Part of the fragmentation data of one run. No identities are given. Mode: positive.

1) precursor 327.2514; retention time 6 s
[57.072,7]
[57.079,2]
[77.037,3]
[81.072,1]
[89.063,2]
[98.985,4]
[109.099,4]
[127.111,14]
[137.023,2]
[151.056,2]
[152.062,6]
[153.070,13]
[168.057,6]
[171.084,2]
[174.989,2]
[180.947,1]
[180.978,1]
[204.930,4]
[206.934,3]
[215.025,14]
[215.069,1]
[226.082,4]
[226.166,1]
[228.100,6]
[229.100,3]
[233.036,9]
[244.030,1]
[244.906,3]
[251.000,5]
[251.049,12]
[266.986,6]
[266.999,2]
[310.189,1]
[310.217,1]
[310.236,3]
[327.253,100]

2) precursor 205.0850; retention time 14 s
[62.932,6]
[63.931,17]
[78.952,11]
[81.940,3]
[84.996,13]
[102.965,5]
[103.007,10]
[103.972,7]
[119.979,15]
[122.941,35]
[123.082,4]
[135.006,6]
[143.062,9]
[145.009,56]
[150.949,7]
[157.093,7]
[160.949,5]
[163.020,30]
[163.037,7]
[163.970,100]
[164.008,7]
[164.030,7]
[170.085,4]

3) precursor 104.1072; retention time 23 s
[58.066,66]
[59.074,7]
[60.080,100]
[60.090,13]

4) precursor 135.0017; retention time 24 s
[54.993,2]
[59.049,4]
[98.977,25]
[135.001,100]

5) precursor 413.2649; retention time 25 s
[104.993,6]
[128.957,3]
[135.002,1]
[156.998,1]
[167.004,2]
[173.083,2]
[186.995,7]
[204.905,3]
[248.959,4]
[249.002,7]
[249.108,2]
[262.978,12]
[268.995,1]
[270.896,2]
[292.983,6]
[300.085,2]
[301.134,8]
[307.111,2]
[330.966,19]
[331.008,7]
[331.164,2]
[344.986,18]
[352.970,1]
[413.265,100]

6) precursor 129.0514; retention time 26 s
[61.978,8]
[62.983,2]
[84.966,3]
[87.056,8]
[87.063,2]
[88.076,4]
[88.115,2]
[129.053,100]

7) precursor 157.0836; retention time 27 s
[79.054,2]
[93.068,1]
[96.961,5]
[98.976,8]
[139.077,10]
[157.085,100]

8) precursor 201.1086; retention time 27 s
[88.076,5]
[88.113,100]
[98.977,26]
[99.980,9]
[100.956,5]
[141.005,4]
[141.054,3]
[159.971,7]
[160.040,4]
[201.107,25]

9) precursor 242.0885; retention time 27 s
[71.951,3]
[98.976,86]
[99.045,9]
[99.974,15]
[123.081,3]
[129.057,15]
[138.133,4]
[140.962,4]
[159.968,4]
[180.978,16]
[181.978,22]
[201.112,9]
[207.135,9]
[207.176,9]
[214.050,4]
[225.112,20]
[242.091,100]

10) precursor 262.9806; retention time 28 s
[98.976,8]
[101.008,10]
[104.993,83]
[143.018,8]
[143.062,5]
[161.064,9]
[180.981,16]
[203.075,12]
[211.993,3]
[220.973,12]
[262.981,100]

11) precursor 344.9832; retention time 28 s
[104.992,31]
[138.966,4]
[152.060,6]
[153.079,3]
[180.979,15]
[241.038,7]
[251.995,4]
[262.983,100]
[276.882,3]
[328.081,76]

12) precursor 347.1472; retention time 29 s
[62.983,1]
[98.986,4]
[138.968,8]
[201.029,1]
[220.967,4]
[232.959,6]
[264.988,3]
[279.095,2]
[301.099,16]
[302.975,18]
[347.144,100]

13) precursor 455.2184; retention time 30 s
[69.046,54]
[105.071,6]
[387.183,10]
[393.185,2]
[455.215,100]

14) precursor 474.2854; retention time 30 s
[88.076,16]
[88.113,81]
[387.184,5]
[472.770,4]
[474.283,100]

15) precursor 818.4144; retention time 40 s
[119.085,11]
[281.141,6]
[387.181,22]
[404.204,13]
[415.211,100]
[432.239,42]
[818.410,22]

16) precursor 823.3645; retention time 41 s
[409.164,23]
[437.194,100]
[823.363,36]

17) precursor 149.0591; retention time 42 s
[50.019,2]
[51.025,6]
[65.040,10]
[77.040,49]
[93.036,4]
[95.049,4]
[105.035,66]
[121.031,13]
[149.059,100]

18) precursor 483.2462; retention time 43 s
[69.047,48]
[119.087,20]
[135.081,6]
[214.860,2]
[334.953,3]
[362.919,2]
[362.938,2]
[378.959,4]
[396.961,2]
[415.213,32]
[422.970,4]
[423.241,2]
[483.251,100]

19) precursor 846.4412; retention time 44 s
[119.086,13]
[281.140,5]
[415.212,100]
[432.239,51]
[846.443,25]

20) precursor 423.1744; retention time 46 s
[105.070,4]
[106.074,3]
[185.073,5]
[200.074,3]
[214.992,6]
[229.061,3]
[233.001,4]
[257.055,3]
[258.113,3]
[275.065,6]
[296.960,4]
[304.156,6]
[331.091,19]
[336.955,4]
[362.931,7]
[377.135,100]
[377.179,4]
[378.961,8]
[405.168,49]
[406.151,18]
[423.180,35]

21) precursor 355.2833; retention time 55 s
[57.071,5]
[57.082,3]
[59.065,1]
[71.087,4]
[127.111,4]
[155.146,8]
[174.923,3]
[199.072,12]
[245.249,7]
[256.967,5]
[262.194,5]
[355.282,100]

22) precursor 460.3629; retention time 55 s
[57.072,8]
[71.089,4]
[119.082,5]
[127.114,21]
[243.154,3]
[271.192,67]
[299.186,14]
[299.221,89]
[327.254,60]
[355.250,18]
[355.282,66]
[358.981,6]
[363.306,8]
[383.316,6]
[460.366,100]

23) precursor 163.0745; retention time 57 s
[51.028,6]
[62.931,5]
[77.041,55]
[77.052,9]
[102.966,4]
[102.978,7]
[105.034,100]
[132.082,7]
[134.093,14]
[163.073,84]

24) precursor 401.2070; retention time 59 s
[59.063,100]
[172.941,3]
[296.956,37]
[314.964,19]
[315.006,3]
[338.973,14]
[340.972,16]
[341.091,10]
[401.209,68]

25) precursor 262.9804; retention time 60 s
[83.004,10]
[98.980,2]
[101.009,32]
[102.966,2]
[104.992,26]
[119.019,7]
[143.021,13]
[143.053,12]
[158.978,3]
[161.057,3]
[203.038,13]
[203.072,16]
[262.981,100]

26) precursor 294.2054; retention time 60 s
[57.073,11]
[57.086,3]
[113.948,11]
[131.964,7]
[132.959,5]
[137.061,13]
[151.096,4]
[151.110,4]
[157.052,14]
[159.082,11]
[161.095,100]
[165.053,11]
[173.971,13]
[175.114,6]
[177.085,6]
[179.113,6]
[203.108,62]
[221.117,84]
[233.994,24]
[238.142,10]
[259.170,7]
[277.177,35]
[277.247,7]
[294.202,50]

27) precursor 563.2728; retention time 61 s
[59.064,11]
[173.075,2]
[318.898,2]
[370.927,2]
[380.871,7]
[396.895,19]
[440.975,5]
[442.971,2]
[474.888,8]
[503.043,5]
[563.275,100]

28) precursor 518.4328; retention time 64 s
[57.075,7]
[127.109,5]
[128.112,6]
[155.141,6]
[327.253,36]
[328.254,45]
[329.257,40]
[355.286,35]
[356.287,56]
[357.223,14]
[357.252,4]
[357.288,97]
[421.347,6]
[438.371,4]
[483.346,14]
[518.430,100]

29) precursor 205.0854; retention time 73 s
[63.928,6]
[63.933,11]
[78.950,8]
[100.993,9]
[102.970,4]
[103.008,16]
[119.978,15]
[121.014,13]
[122.940,30]
[123.082,10]
[128.964,13]
[145.006,37]
[145.957,22]
[149.031,6]
[150.958,9]
[163.970,100]
[181.979,9]
[188.140,10]

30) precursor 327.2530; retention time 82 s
[57.073,11]
[59.062,2]
[67.059,1]
[77.041,3]
[98.984,7]
[109.103,1]
[127.112,13]
[137.019,3]
[151.051,2]
[152.063,8]
[153.068,9]
[165.000,2]
[168.053,3]
[174.994,5]
[175.010,2]
[180.983,2]
[187.034,3]
[206.952,1]
[215.027,12]
[220.888,2]
[220.894,1]
[223.001,1]
[224.977,3]
[228.080,1]
[228.102,3]
[233.034,7]
[244.024,1]
[244.912,1]
[244.923,4]
[251.047,13]
[266.985,2]
[267.035,2]
[309.075,4]
[310.268,2]
[310.308,2]
[327.253,100]

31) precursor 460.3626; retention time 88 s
[57.074,3]
[127.111,5]
[155.143,5]
[271.191,55]
[299.188,7]
[299.221,86]
[327.255,39]
[355.245,3]
[355.282,41]
[380.347,5]
[383.320,9]
[399.991,4]
[460.364,100]

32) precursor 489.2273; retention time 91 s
[57.072,4]
[105.069,7]
[127.111,7]
[299.225,6]
[300.220,5]
[326.230,4]
[327.196,5]
[327.252,59]
[328.255,100]
[355.288,5]
[356.295,4]
[489.224,12]

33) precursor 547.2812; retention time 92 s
[59.064,16]
[119.087,8]
[121.065,1]
[133.083,1]
[291.233,1]
[296.954,3]
[320.967,2]
[336.863,2]
[338.968,5]
[362.023,4]
[378.867,5]
[379.002,5]
[396.980,5]
[404.238,1]
[420.999,9]
[425.002,4]
[442.970,5]
[503.019,14]
[529.113,4]
[530.388,10]
[547.288,100]

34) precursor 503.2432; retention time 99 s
[105.068,21]
[119.085,44]
[204.943,8]
[248.943,13]
[256.963,20]
[262.981,9]
[269.013,7]
[290.970,17]
[299.124,8]
[328.261,11]
[336.894,12]
[338.965,52]
[339.011,14]
[341.238,24]
[341.277,10]
[342.239,17]
[342.258,22]
[352.962,8]
[356.285,9]
[356.956,9]
[357.017,21]
[378.898,9]
[382.932,13]
[383.185,11]
[396.884,16]
[398.930,10]
[398.974,14]
[420.972,80]
[421.247,9]
[440.886,7]
[440.938,9]
[442.957,40]
[443.233,31]
[458.923,12]
[486.295,10]
[503.245,100]

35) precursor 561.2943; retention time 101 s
[59.062,18]
[59.077,2]
[270.926,2]
[292.906,2]
[318.884,2]
[334.911,2]
[350.914,2]
[352.864,3]
[357.982,2]
[360.962,2]
[370.916,2]
[374.943,2]
[374.981,6]
[376.928,2]
[378.901,2]
[384.923,2]
[392.973,2]
[394.929,2]
[396.906,7]
[412.892,2]
[412.944,2]
[413.011,2]
[436.955,2]
[438.906,8]
[440.937,4]
[440.963,8]
[456.925,4]
[456.991,5]
[458.940,2]
[500.948,4]
[500.990,7]
[501.111,8]
[501.950,3]
[519.143,2]
[525.914,4]
[561.296,100]

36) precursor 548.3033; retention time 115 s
[86.099,1]
[104.108,4]
[162.947,3]
[180.957,1]
[203.007,1]
[262.086,1]
[282.039,1]
[296.058,1]
[309.211,2]
[327.218,1]
[433.204,5]
[445.198,1]
[451.214,2]
[468.391,1]
[487.666,1]
[489.235,15]
[492.276,14]
[496.755,2]
[507.239,1]
[510.269,1]
[546.554,1]
[548.307,100]

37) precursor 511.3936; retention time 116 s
[86.098,5]
[104.108,24]
[105.111,6]
[125.000,7]
[184.074,100]
[185.077,29]
[328.293,7]
[493.349,47]
[509.722,4]

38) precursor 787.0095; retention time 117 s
[473.263,24]
[532.337,100]
[787.010,19]

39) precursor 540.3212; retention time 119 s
[86.098,1]
[89.074,1]
[104.106,24]
[133.085,3]
[162.943,2]
[203.005,8]
[223.060,2]
[262.079,5]
[264.894,3]
[298.951,1]
[309.208,1]
[311.960,2]
[327.196,8]
[374.955,5]
[377.177,3]
[400.980,4]
[421.214,2]
[433.213,2]
[435.986,1]
[436.007,1]
[436.257,2]
[445.208,1]
[466.226,2]
[473.260,7]
[488.780,3]
[489.227,3]
[492.260,3]
[522.323,4]
[532.336,17]
[540.321,100]

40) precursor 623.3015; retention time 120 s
[104.107,9]
[297.016,2]
[430.168,4]
[448.182,4]
[478.192,1]
[492.346,13]
[504.205,3]
[507.253,17]
[510.363,1]
[525.260,1]
[540.320,1]
[563.278,22]
[605.299,2]
[621.279,1]
[623.299,100]

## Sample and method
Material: lipid standards
Method: positive mode
Run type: standard
Dataset: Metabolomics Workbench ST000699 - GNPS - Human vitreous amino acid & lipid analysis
